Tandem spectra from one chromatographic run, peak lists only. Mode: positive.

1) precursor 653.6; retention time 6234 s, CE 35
> 10 %: 214.9 246.7 265.2 271.0 327.2 357.4 359.6 377.8 519.8 554.5 572.3 575.3 635.7 636.9

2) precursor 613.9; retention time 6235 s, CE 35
> 10 %: 287.0 375.1 383.0 479.1 497.7 521.5 528.5 555.2 564.6 568.2 569.6 595.5 597.5 602.7

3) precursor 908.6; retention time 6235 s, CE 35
> 10 %: 270.8 357.1 477.2 523.3 567.2 741.8 768.6 787.4 792.7 801.9 838.8 847.4 852.2 891.3

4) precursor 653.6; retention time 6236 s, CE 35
> 10 %: 225.1 303.0 317.3 371.4 388.4 533.5 534.6 595.2 604.3 607.3 618.8 622.3 635.3 636.1

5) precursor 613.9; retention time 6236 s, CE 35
> 10 %: 265.1 283.5 358.2 375.2 433.4 439.6 509.3 511.6 522.8 543.4 546.4 551.6 564.4 596.2

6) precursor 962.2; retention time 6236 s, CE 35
> 10 %: 377.1 800.3 812.2 839.0 868.4 901.7 913.5
≤ 10 %: 311.4 759.6 887.9

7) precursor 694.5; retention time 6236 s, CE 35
> 10 %: 663.5
≤ 10 %: 215.6 392.9 472.5 506.5 588.4 606.8 623.4 627.6 633.5 636.6 645.6 675.7 677.1

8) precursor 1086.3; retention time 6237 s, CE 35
> 10 %: 429.2 730.0 741.7 860.7 982.2 1049.9 1086.1

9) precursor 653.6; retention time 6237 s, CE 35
> 10 %: 265.1 285.4 361.3 375.2 383.3 391.7 401.5 441.5 543.5 565.3 586.7 604.6 635.6 636.9

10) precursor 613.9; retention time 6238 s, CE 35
> 10 %: 388.2 392.1 415.4 467.5 469.3 483.6 508.5 556.5 564.0 569.5 595.7 596.4
≤ 10 %: 541.3

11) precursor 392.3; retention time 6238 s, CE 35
> 10 %: 145.1 179.1 183.1 198.1 215.8 225.2 237.3 247.4 261.4 320.1 325.3 331.3 343.2 374.2

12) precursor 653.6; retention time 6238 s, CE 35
> 10 %: 216.1 270.9 369.4 384.5 401.2 418.5 450.4 531.5 587.4 605.7 609.6 623.3 636.8 637.5

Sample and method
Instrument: LTQ-FT (Thermo Fisher Scientific)
Sample: blank injection
Study: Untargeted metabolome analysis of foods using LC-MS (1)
